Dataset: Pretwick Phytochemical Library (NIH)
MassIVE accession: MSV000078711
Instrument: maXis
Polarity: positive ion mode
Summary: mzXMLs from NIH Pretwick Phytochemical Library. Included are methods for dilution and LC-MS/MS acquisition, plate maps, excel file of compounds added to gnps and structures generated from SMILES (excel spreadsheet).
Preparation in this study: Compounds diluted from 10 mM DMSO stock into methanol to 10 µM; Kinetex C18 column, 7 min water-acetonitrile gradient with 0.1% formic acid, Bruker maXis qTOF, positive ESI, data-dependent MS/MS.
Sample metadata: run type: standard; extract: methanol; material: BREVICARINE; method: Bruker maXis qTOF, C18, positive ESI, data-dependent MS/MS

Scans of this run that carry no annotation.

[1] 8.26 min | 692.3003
	115.882 352
	137.008 331
	162.051 417
	211.057 474
	226.951 403
	228.078 352
	256.154 352
	311.302 331
	325.113 367
	390.266 345
	391.266 331
	408.210 453
	451.264 374
	476.335 590
	499.345 359
	520.311 410
	632.445 999
	633.467 503
	676.587 460
	677.588 345
	689.515 625
	690.507 913

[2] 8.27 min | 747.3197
	142.891 387
	174.140 395
	187.077 403
	233.078 564
	244.137 411
	251.094 685
	269.109 588
	270.110 443
	291.136 427
	295.163 411
	301.205 459
	309.148 362
	318.177 411
	387.233 419
	516.324 387
	522.356 371
	575.364 580
	686.493 379
	687.475 999
	744.527 564
	745.157 371
	745.521 685

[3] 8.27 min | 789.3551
	135.005 312
	170.132 357
	187.073 279
	188.078 262
	219.177 257
	226.950 385
	235.049 279
	235.095 396
	251.087 536
	261.079 285
	262.074 407
	268.036 268
	279.085 999
	297.094 368
	362.922 285
	473.368 318
	617.387 285
	729.516 285
	785.562 352
	786.519 402
	787.041 486
	787.552 391

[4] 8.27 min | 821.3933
	145.965 796
	149.044 687
	158.957 562
	184.888 562
	197.968 577
	243.938 515
	265.954 999
	289.098 687
	293.173 531
	330.875 780
	385.152 562
	402.805 515
	527.349 921
	565.331 671
	604.452 546
	639.214 546
	711.801 999
	734.568 562
	739.507 593
	752.526 655
	766.374 593
	818.570 624

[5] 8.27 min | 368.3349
	99.046 999
	129.988 784
	184.883 568
	185.888 607
	266.991 490
	278.159 705
	314.816 803
	318.080 470
	319.004 588
	324.326 823
	325.323 588
	338.165 823
	351.207 451
	366.133 803

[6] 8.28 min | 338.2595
	97.064 515
	100.078 373
	100.112 626
	107.085 611
	109.100 910
	111.080 403
	111.118 500
	114.091 813
	121.100 999
	123.118 388
	125.092 745
	126.097 716
	128.103 432
	135.115 895
	139.109 581
	141.158 380
	142.156 455
	150.132 380
	245.922 410
	296.329 470
	321.313 634
	333.170 432

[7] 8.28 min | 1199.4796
	219.173 999
	252.871 290
	312.961 297
	471.244 328
	507.118 305
	563.220 297
	583.235 320
	675.341 343
	703.435 343
	718.817 328
	732.359 419
	786.370 313
	896.486 328
	900.602 328
	902.299 328
	921.584 526
	922.569 389
	994.960 328
	1008.826 358
	1164.902 373
	1183.541 297
	1184.698 358

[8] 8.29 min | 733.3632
	133.086 671
	163.110 614
	191.035 799
	219.064 714
	226.967 571
	243.118 600
	247.144 557
	250.147 857
	294.173 728
	307.148 585
	311.165 571
	319.089 585
	349.236 714
	439.319 557
	540.330 571
	632.409 571
	649.520 656
	668.104 642
	729.448 628
	731.411 999
	731.516 685
	733.361 656

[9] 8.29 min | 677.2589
	114.093 327
	121.098 256
	135.114 199
	163.113 167
	184.167 267
	191.070 241
	215.067 337
	217.085 214
	233.080 188
	240.232 225
	252.868 196
	254.243 194
	279.086 243
	304.309 186
	321.310 507
	322.308 201
	338.340 999
	339.343 379
	561.336 173
	617.405 248
	618.414 201
	675.470 246

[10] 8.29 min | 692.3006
	111.047 99
	177.097 117
	182.081 134
	202.112 92
	202.896 95
	238.141 118
	239.094 99
	239.963 132
	284.149 191
	311.295 138
	335.350 92
	366.141 95
	385.086 101
	396.305 101
	411.326 90
	520.337 101
	610.462 134
	632.449 239
	689.330 117
	689.373 101
	689.514 999
	690.518 880

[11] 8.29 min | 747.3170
	187.079 569
	189.081 400
	205.084 388
	206.098 375
	233.084 484
	251.094 654
	270.098 557
	273.163 394
	275.077 357
	277.153 600
	278.157 363
	295.165 381
	296.166 478
	403.205 460
	408.292 375
	628.443 430
	664.502 400
	684.516 521
	686.491 582
	687.465 369
	744.524 357
	745.509 999

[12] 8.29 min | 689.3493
	129.982 519
	177.120 544
	183.063 544
	200.105 607
	200.866 594
	216.916 999
	221.060 594
	236.177 670
	251.001 531
	284.820 531
	311.330 582
	368.273 531
	381.284 569
	420.258 557
	446.313 557
	479.288 544
	610.472 645
	632.446 721
	633.450 582
	639.501 557
	672.958 531
	686.441 771

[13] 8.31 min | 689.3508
	128.946 758
	175.071 792
	175.957 775
	182.076 706
	183.885 741
	204.060 724
	210.071 706
	211.079 930
	226.961 879
	233.079 758
	234.116 879
	237.147 879
	238.236 810
	302.297 999
	351.159 827
	368.273 706
	447.238 861
	520.338 758
	537.304 741
	539.169 982
	628.340 758
	665.051 879

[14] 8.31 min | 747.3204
	177.090 293
	217.230 232
	233.081 366
	249.159 264
	251.090 455
	252.093 301
	268.789 248
	269.101 581
	277.156 284
	295.170 329
	362.210 228
	380.221 236
	491.343 309
	513.483 223
	529.361 232
	530.365 252
	685.460 366
	686.470 349
	687.478 264
	744.515 240
	744.550 358
	745.497 999

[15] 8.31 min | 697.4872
	107.969 59
	150.159 59
	175.134 73
	179.070 60
	181.048 63
	235.065 122
	248.990 62
	253.077 116
	299.012 72
	308.925 59
	309.160 65
	309.293 57
	311.289 115
	359.043 86
	360.266 76
	360.322 999
	361.324 268
	362.326 125
	578.169 67
	694.505 75
	695.418 82
	695.484 63

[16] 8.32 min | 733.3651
	121.105 529
	147.078 509
	150.064 999
	163.115 969
	164.112 500
	193.153 470
	226.952 479
	295.745 450
	322.214 400
	407.384 420
	417.187 430
	482.941 380
	487.395 569
	560.085 420
	637.594 450
	655.024 589
	677.389 489
	693.411 529
	728.894 420
	729.442 509
	730.533 439
	731.482 409

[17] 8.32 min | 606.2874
	109.095 309
	147.056 338
	148.110 309
	172.110 316
	199.090 359
	199.166 366
	217.125 366
	219.925 345
	247.234 323
	258.151 668
	276.162 999
	294.159 395
	322.163 374
	322.986 316
	323.355 402
	336.179 531
	336.201 417
	337.167 330
	382.179 884
	494.310 690
	587.519 366
	603.390 410

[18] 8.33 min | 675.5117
	135.115 367
	139.113 267
	141.120 173
	149.132 270
	153.164 188
	170.153 219
	184.170 255
	193.084 279
	205.187 210
	251.088 225
	254.252 179
	282.276 179
	303.303 182
	321.309 556
	322.317 231
	338.341 999
	339.340 289
	567.331 197
	589.398 261
	617.410 206
	618.385 200
	642.402 291

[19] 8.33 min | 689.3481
	133.079 999
	205.088 999
	208.174 722
	223.077 962
	235.180 888
	265.974 832
	284.152 814
	297.164 703
	333.286 814
	357.141 740
	366.404 925
	468.250 703
	488.860 999
	495.700 832
	526.335 962
	558.062 740
	561.848 999
	580.368 740
	685.474 703
	686.961 796
	687.427 703
	687.469 703

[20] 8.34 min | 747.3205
	153.053 288
	187.076 413
	233.077 539
	251.092 670
	269.098 727
	308.151 392
	380.228 371
	413.267 329
	460.257 345
	491.342 408
	515.328 476
	572.398 293
	575.365 309
	576.348 413
	635.365 507
	664.490 288
	679.484 335
	684.418 345
	685.472 999
	687.475 653
	688.498 575
	745.495 915

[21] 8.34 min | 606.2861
	150.093 340
	167.938 369
	172.113 376
	177.126 524
	179.070 326
	197.978 397
	206.038 361
	211.212 446
	214.001 333
	217.121 390
	228.219 354
	258.150 808
	276.155 999
	283.264 623
	304.141 326
	322.169 517
	382.191 595
	494.304 326
	495.341 326
	519.367 347
	603.464 900
	604.404 772

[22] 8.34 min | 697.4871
	130.161 366
	135.049 366
	149.061 412
	156.017 374
	168.968 503
	181.051 625
	191.073 359
	192.071 343
	235.067 320
	260.935 366
	311.292 442
	355.056 366
	359.019 397
	360.323 999
	361.318 595
	450.962 343
	592.383 320
	661.432 328
	695.488 526
	695.598 381
	695.610 503
	695.787 381

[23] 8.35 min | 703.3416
	266.997 93
	267.997 90
	281.053 117
	283.049 80
	341.020 169
	355.069 212
	356.068 103
	357.075 100
	359.032 78
	360.021 84
	367.135 84
	405.194 139
	413.064 77
	461.248 143
	462.258 88
	479.260 573
	480.262 143
	481.263 94
	591.385 999
	592.386 374
	593.403 115
	701.485 78

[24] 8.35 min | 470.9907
	98.135 66
	116.054 537
	128.143 63
	132.907 68
	149.103 100
	171.907 70
	172.115 999
	173.118 73
	174.111 86
	180.044 79
	193.057 79
	195.991 66
	207.991 88
	270.014 70
	276.909 91
	284.055 84
	286.032 113
	288.037 79
	296.023 79
	425.087 63
	469.362 93
	469.391 88

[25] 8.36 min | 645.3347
	121.016 999
	122.010 424
	139.023 471
	153.004 895
	155.017 424
	171.017 405
	172.121 537
	173.018 433
	184.882 471
	208.077 527
	213.268 500
	240.966 424
	371.153 415
	383.304 424
	453.057 405
	485.351 415
	538.930 490
	586.219 433
	587.419 405
	611.376 452
	642.933 490
	643.771 490

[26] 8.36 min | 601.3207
	129.950 475
	149.134 633
	179.004 999
	179.998 524
	188.986 475
	193.087 597
	199.115 548
	202.157 621
	221.114 500
	300.074 524
	310.232 597
	347.225 487
	365.216 536
	395.126 487
	412.232 572
	468.742 633
	497.261 621
	517.383 487
	545.366 548
	560.359 536
	598.394 536
	599.219 536

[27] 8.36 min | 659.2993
	139.101 400
	217.101 361
	223.144 799
	256.807 476
	269.149 653
	273.189 369
	305.152 523
	307.206 369
	335.191 476
	335.270 492
	347.203 430
	438.348 476
	443.325 430
	546.278 377
	578.456 392
	591.378 469
	594.391 361
	598.522 400
	599.441 999
	600.434 423
	601.463 415
	656.345 369

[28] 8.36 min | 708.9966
	101.971 69
	123.096 72
	204.183 73
	248.833 70
	287.015 104
	288.159 80
	425.197 113
	433.105 73
	453.312 81
	506.410 78
	556.625 84
	586.421 86
	593.379 102
	594.403 138
	630.379 107
	705.517 315
	706.459 80
	706.521 156
	706.783 77
	707.167 999
	707.446 77
	707.466 83

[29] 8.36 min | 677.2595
	165.105 433
	173.071 500
	175.075 508
	185.825 483
	193.089 733
	198.184 441
	211.105 441
	235.062 500
	237.078 908
	239.090 916
	241.161 425
	243.102 416
	251.107 891
	297.092 400
	313.173 383
	482.899 524
	544.539 400
	619.400 608
	673.775 416
	674.460 999
	675.467 966
	675.532 416

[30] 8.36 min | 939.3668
	132.886 198
	163.089 182
	163.112 167
	219.174 999
	301.177 247
	415.175 289
	530.301 201
	581.223 236
	583.358 258
	584.355 171
	631.387 251
	632.382 289
	633.396 179
	639.406 281
	640.458 274
	661.409 752
	662.393 399
	662.474 190
	676.340 175
	725.943 175
	881.030 220
	924.597 171
